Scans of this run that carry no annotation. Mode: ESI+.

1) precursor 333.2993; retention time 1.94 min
#Product m/z|INTENSITY
57.0735|4
71.0845|9
85.1055|8
89.0614|40
133.0871|32
139.1253|6
151.0992|34
195.0285|34
207.0331|24
254.9267|9
333.2957|100

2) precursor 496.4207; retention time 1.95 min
#Product m/z|INTENSITY
59.0649|9
89.0611|16
104.1058|24
124.9936|14
133.0845|23
177.1116|5
177.1198|10
184.0759|92
195.0383|23
195.1159|25
239.1450|28
283.1749|100
478.3192|56
479.3510|17
479.3911|17
479.4268|22

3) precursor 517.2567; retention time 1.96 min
#Product m/z|INTENSITY
104.1078|18
119.0874|39
161.0196|23
184.0758|63
327.2885|65
374.9394|44
413.2681|9
457.2949|45
458.2866|100
517.2550|88

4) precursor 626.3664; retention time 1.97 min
#Product m/z|INTENSITY
122.0608|7
152.0675|4
188.0915|14
195.0361|4
220.0436|4
276.0509|3
276.0652|4
310.3087|5
464.3092|5
510.2526|7
529.3303|24
542.3214|100
542.3578|2
572.3212|7
572.3412|5
590.3198|6
590.3443|8
608.3481|23
624.3617|3
626.3658|86

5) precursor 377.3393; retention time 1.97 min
#Product m/z|INTENSITY
59.0644|8
81.0758|2
98.9779|5
123.1186|9
195.1246|3
214.9533|6
256.9646|100
274.9773|34
292.9822|2
304.2368|2
316.9739|3
317.0269|4
319.1936|9
340.7751|6

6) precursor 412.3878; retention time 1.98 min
#Product m/z|INTENSITY
59.0631|92
217.0168|5
218.0214|13
311.0134|5
352.0377|2
374.3004|3
376.3094|3
412.3877|100

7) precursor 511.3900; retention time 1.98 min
#Product m/z|INTENSITY
86.0981|5
104.1079|23
105.1114|6
124.9998|6
184.0735|100
185.0764|26
258.1097|3
328.2919|5
434.2746|3
493.3466|45
509.7213|3

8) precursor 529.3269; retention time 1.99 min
#Product m/z|INTENSITY
71.0890|1
86.0997|2
95.0924|1
104.1116|13
162.9463|2
180.9563|2
195.0265|1
236.9873|1
240.1033|2
290.9228|4
327.2936|7
433.2069|2
433.2686|2
445.1992|4
445.2101|4
463.2085|2
470.2692|6
489.2416|2
492.3025|2
492.3413|25
499.7992|5
529.3299|100

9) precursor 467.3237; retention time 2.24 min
#Product m/z|INTENSITY
97.1019|1
98.9849|4
173.0257|4
292.3052|2
293.3029|6
308.3011|2
311.3268|3
312.3170|4
424.2919|7
449.2972|3
449.3226|12
467.3193|100

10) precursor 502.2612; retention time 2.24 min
#Product m/z|INTENSITY
136.9361|2
161.9668|3
357.8984|1
441.2064|34
441.2233|7
441.9697|1
441.9850|6
442.0009|3
459.2202|11
459.2434|4
502.2664|100

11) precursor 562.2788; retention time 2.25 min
#Product m/z|INTENSITY
306.0032|2
306.0179|3
441.2049|78
459.2168|39
477.2188|5
501.1737|2
502.2590|100
503.2524|12
504.1968|3
524.2526|2
562.2783|25

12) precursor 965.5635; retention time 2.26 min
#Product m/z|INTENSITY
453.1838|3
459.2260|4
564.2217|2
649.3995|58
667.4221|6
845.6199|100
861.4728|6
863.6433|6
904.5158|16
905.6381|19
922.5263|6
965.5644|63

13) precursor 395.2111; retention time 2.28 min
#Product m/z|INTENSITY
89.0601|4
98.9416|5
112.9884|3
126.9692|3
140.9868|13
145.0113|2
155.0466|2
156.9781|18
158.9941|9
167.0069|4
170.9944|13
173.0074|8
201.0447|100
209.0875|3
219.0526|24
227.0659|3
243.1002|3
257.1043|3
295.1929|3
313.1696|46
331.1726|25
354.1863|27
372.2006|3
377.3275|2
378.3233|7

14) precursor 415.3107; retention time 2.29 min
#Product m/z|INTENSITY
217.0188|2
295.1950|100
313.2047|44
331.2177|4
355.2143|18
355.2502|2
373.2269|6

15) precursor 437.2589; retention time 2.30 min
#Product m/z|INTENSITY
59.0622|11
256.9656|4
295.1933|13
313.2069|12
355.2147|5
373.2221|4
377.1984|100
395.2086|35
437.2647|20

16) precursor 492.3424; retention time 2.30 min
#Product m/z|INTENSITY
71.0745|1
86.0981|1
124.9990|1
152.0058|1
163.0156|2
181.0244|1
184.0751|1
195.0349|2
196.0404|1
235.0766|1
251.0452|4
295.1920|1
307.1120|6
363.1720|17
369.0231|1
391.1370|1
419.2334|9
431.2567|1
433.2704|7
434.2673|2
475.2960|16
490.7730|1
492.3426|100

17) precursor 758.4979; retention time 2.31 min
#Product m/z|INTENSITY
221.0821|7
281.0576|7
299.0655|2
415.0311|2
429.0872|4
441.2088|45
441.9870|13
459.2148|19
502.1479|4
502.2603|100
502.2942|6
503.0989|6
618.4641|5
638.4310|4
640.3306|2
656.4336|2
698.1897|3
698.2229|5
698.4255|5
714.4236|2
722.2004|2
741.4194|5
758.5009|61

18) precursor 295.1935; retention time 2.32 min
#Product m/z|INTENSITY
56.9679|2
59.0638|1
71.9523|1
116.9677|11
119.0190|1
134.9757|2
161.0987|1
162.0962|1
195.0368|14
196.0400|1
237.0852|17
277.2029|1
295.1946|100

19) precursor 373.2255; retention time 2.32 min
#Product m/z|INTENSITY
59.0640|2
67.0566|3
116.9648|5
166.1698|5
195.0394|3
246.2248|4
264.2435|4
289.9520|8
295.1942|100
313.2017|26
313.3198|4
315.1549|6
315.1850|2
331.2101|4
338.2699|22
355.2140|31
356.1191|13
356.2865|4
373.2202|15

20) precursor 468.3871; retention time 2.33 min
#Product m/z|INTENSITY
55.0553|4
89.0593|6
133.0855|22
177.1088|7
195.0335|10
195.1133|3
221.1438|3
283.1776|95
295.1970|16
408.2112|34
410.3897|15
451.2276|8
451.3681|64
468.3810|100

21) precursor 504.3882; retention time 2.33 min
#Product m/z|INTENSITY
59.0637|2
85.0291|9
95.0882|3
157.0837|4
213.1155|23
231.1177|24
265.1130|7
310.2347|10
313.2790|27
341.3061|28
384.2215|9
444.2502|3
461.2623|43
469.3468|100
486.2993|29
487.3153|6
487.3761|3

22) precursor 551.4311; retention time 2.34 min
#Product m/z|INTENSITY
59.0626|3
184.0644|3
184.0747|10
195.0377|8
217.0154|6
294.9952|2
295.1931|100
313.2060|49
314.9983|3
331.2094|3
355.0246|4
357.2618|7
431.1790|3
433.0873|4
473.1078|7
491.2177|12
507.2170|2
507.3616|3
509.1322|2
510.1900|7
533.2928|2
551.4319|95

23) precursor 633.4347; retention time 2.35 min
#Product m/z|INTENSITY
195.0325|2
377.1954|21
395.1894|3
395.2099|4
439.4132|3
453.1836|20
471.1890|4
513.1254|6
513.2181|4
573.2670|12
573.3412|2
573.4139|100
574.2204|4
591.4218|20
616.1875|3

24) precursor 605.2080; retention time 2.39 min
#Product m/z|INTENSITY
59.0626|13
217.0183|57
411.0468|56
605.2080|100

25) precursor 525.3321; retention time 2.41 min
#Product m/z|INTENSITY
86.0985|4
104.1077|22
105.1112|5
125.0000|6
184.0734|100
185.0761|25
258.1105|3
342.3084|6
506.3546|4
507.3635|46

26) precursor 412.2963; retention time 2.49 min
#Product m/z|INTENSITY
59.0629|7
217.0177|16
217.0296|2
218.0213|20
352.0484|2
376.3189|100
412.2932|65

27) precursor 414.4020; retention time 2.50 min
#Product m/z|INTENSITY
59.0621|20
232.9833|3
233.9875|4
292.9987|4
294.0066|10
312.9749|4
353.9424|5
354.2277|13
376.3174|100
378.3212|19
397.3063|5
414.4044|18

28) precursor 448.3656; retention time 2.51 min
#Product m/z|INTENSITY
59.0628|61
116.9669|3
195.0356|14
196.0385|16
253.0881|6
254.0930|15
330.0348|2
372.0648|5
388.2480|4
406.2475|5
431.1628|3
448.3658|100

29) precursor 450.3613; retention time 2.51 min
#Product m/z|INTENSITY
59.0637|26
116.9676|19
152.9875|4
195.0353|100
256.2990|2
369.0499|3
433.1653|3
450.3642|49

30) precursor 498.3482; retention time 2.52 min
#Product m/z|INTENSITY
85.0328|5
195.0334|3
283.1761|5
285.1793|2
344.9433|2
372.9637|14
376.2981|4
376.3174|21
376.3394|5
377.2503|7
379.1482|5
390.9783|3
480.2086|2
498.3544|100

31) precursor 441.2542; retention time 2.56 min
#Product m/z|INTENSITY
321.2100|100
339.2210|30
381.2314|21
441.2553|2

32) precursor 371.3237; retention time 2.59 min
#Product m/z|INTENSITY
59.0628|86
116.9684|46
123.1181|13
129.0562|6
134.9777|4
178.0315|3
184.8564|6
195.0367|100
228.1897|4
232.9823|7
268.2565|4
268.9495|15
293.0013|10
295.0017|3
310.3053|9
310.9990|14
312.3061|3
313.0149|3
326.3018|3
329.0055|37
335.2610|4
336.3085|4
336.3253|5
337.3057|4
353.0435|6
354.2451|3
354.3368|14
355.3145|5

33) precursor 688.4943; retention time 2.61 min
#Product m/z|INTENSITY
171.0991|8
227.1281|26
268.9897|3
313.2727|5
397.2206|58
415.2300|47
441.3201|2
483.3420|3
483.3737|50
567.2320|11
582.2440|5
584.1594|2
612.3480|4
628.1398|4
653.4590|97
671.4543|5
671.4811|23
688.5006|100

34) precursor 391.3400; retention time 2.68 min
#Product m/z|INTENSITY
59.0626|6
71.0898|3
81.0714|8
113.1437|3
116.9665|5
123.1183|12
133.0988|4
149.0230|100
167.0345|13
195.0347|16
195.1218|2
196.0363|13
197.0461|11
232.9797|4
251.0442|22
260.9685|4
271.9384|3
279.1587|13
283.1460|4
284.9752|3
303.0181|10
330.9246|4
330.9773|2
354.7878|17
373.0630|13
374.1409|3
374.2433|4
374.2757|6

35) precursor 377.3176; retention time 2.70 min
#Product m/z|INTENSITY
81.0700|4
98.9751|4
123.1183|11
175.0740|1
187.9193|1
195.0357|4
196.9222|2
214.9505|3
256.9652|54
274.9726|15
316.9804|5
317.0329|2
331.3320|1
334.9990|2
336.1883|2
340.7765|3
377.3182|100

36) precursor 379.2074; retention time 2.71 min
#Product m/z|INTENSITY
55.0611|18
95.0847|3
123.1196|33
124.1243|8
149.0235|41
149.0312|8
172.9498|23
196.9427|7
214.9549|100
217.0126|25
232.9592|53
258.9369|22
258.9566|8
258.9721|17
272.9964|11
274.9200|6
274.9741|34
275.0067|6
276.9721|46
298.9602|6
318.9496|77
318.9746|6
320.2273|12
342.8951|13

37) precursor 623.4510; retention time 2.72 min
#Product m/z|INTENSITY
89.0629|4
133.0832|3
177.1133|9
199.1217|1
221.1406|6
232.9769|4
311.0070|5
371.0732|3
614.9250|7
614.9447|16
623.4506|100

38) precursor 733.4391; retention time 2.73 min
#Product m/z|INTENSITY
59.0626|1
59.0675|1
97.0747|3
97.9813|2
539.1611|8
609.1448|6
629.1559|1
733.4406|100

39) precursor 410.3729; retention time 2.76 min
#Product m/z|INTENSITY
57.0750|5
59.0630|15
59.0829|3
72.0825|7
112.1133|5
113.1304|7
115.0757|5
133.1000|3
149.0230|100
167.0330|18
195.0341|4
196.1225|5
261.1633|5
279.1515|4
298.1986|19
309.2127|23
322.3104|39
327.2105|9
327.2258|4
327.2417|3
336.3221|23
336.3388|8
392.2756|5
393.2258|38
393.3203|12
393.3432|8
393.3809|45
393.4049|6

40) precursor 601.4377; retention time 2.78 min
#Product m/z|INTENSITY
57.0728|1
87.0430|1
89.0583|1
117.0870|1
127.1525|1
128.9540|1
133.0830|7
177.1115|6
221.1402|3
265.1620|2
407.3471|4
540.8999|5
541.2428|16
592.9231|19
601.4409|100

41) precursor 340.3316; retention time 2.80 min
#Product m/z|INTENSITY
59.0624|100
59.0830|5
98.9782|3
177.0118|6
214.9665|3
238.9953|9
323.2547|13
323.3283|4
340.3308|16

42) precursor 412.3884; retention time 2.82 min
#Product m/z|INTENSITY
59.0625|100
107.0871|6
146.8727|4
176.0189|12
177.1573|4
217.0210|67
218.0145|20
218.0288|32
232.9859|14
281.9504|10
293.0070|72
310.9719|16
338.3453|25
340.3463|22
352.0551|23
377.3446|47
394.3905|6
395.2346|6
395.3342|12
395.3555|83

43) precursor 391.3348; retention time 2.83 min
#Product m/z|INTENSITY
57.0717|2
59.0603|1
71.0897|1
116.9697|5
123.1187|16
149.0229|49
167.0313|11
178.9542|3
195.0355|9
196.0442|7
197.0461|3
279.1532|4
303.0052|4
330.9650|1
354.7863|7
391.3335|100

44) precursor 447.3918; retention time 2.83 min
#Product m/z|INTENSITY
59.0630|7
79.0500|1
116.9685|5
123.1161|6
149.0205|3
195.0359|36
253.0921|21
280.9571|3
308.2618|12
371.0636|10
374.3064|29
389.0760|11
447.3919|100

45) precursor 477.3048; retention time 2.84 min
#Product m/z|INTENSITY
59.0636|36
123.1271|3
195.0308|39
294.3097|14
389.0294|11
477.3083|100

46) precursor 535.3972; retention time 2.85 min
#Product m/z|INTENSITY
89.0611|6
133.0852|4
177.1097|6
195.0311|8
221.1428|2
256.9774|3
414.7673|6
414.9545|24
432.9848|3
475.3085|6
526.8889|48
535.4022|100

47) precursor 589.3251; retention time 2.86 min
#Product m/z|INTENSITY
59.0642|24
201.0415|24
219.0542|2
237.0864|2
338.9982|7
356.9676|7
395.0733|49
462.9971|3
526.2587|3
526.2814|8
526.8676|3
527.2434|3
527.2646|51
528.1787|11
528.2241|5
545.2847|22
589.3331|100

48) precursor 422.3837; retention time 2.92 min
#Product m/z|INTENSITY
59.0619|6
89.0591|12
89.0746|3
116.9727|12
127.1102|3
151.0907|4
151.0985|7
195.0347|41
213.2258|3
251.0413|9
299.0050|6
319.2866|100
387.2964|14
405.3475|48
422.3828|45

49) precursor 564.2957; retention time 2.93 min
#Product m/z|INTENSITY
161.9619|4
236.0012|3
443.2234|63
461.2301|30
479.2487|5
503.1771|4
504.2739|100
522.2901|9
564.2980|36

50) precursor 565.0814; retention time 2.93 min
#Product m/z|INTENSITY
116.9678|4
195.0374|22
268.9557|3
310.9921|6
329.0048|12
353.0446|5
371.0544|100
443.2179|5
444.2246|3
461.2415|3
504.2835|7
505.2781|4
565.0736|10

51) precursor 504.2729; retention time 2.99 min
#Product m/z|INTENSITY
59.0648|17
123.1170|12
136.9244|32
161.9574|21
310.1278|38
310.2459|29
441.8765|11
441.9788|23
443.2253|100
443.2496|23
461.2356|73
461.2470|29

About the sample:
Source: Mus musculus
This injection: genotype: db/db diabetic; material: Sciatic Nerve; method: positive ion mode; health: diabetic
Data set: Metabolomics Workbench ST000667 - GNPS - Diabetic Microvascular Plasma/Tissue Comparison
MassIVE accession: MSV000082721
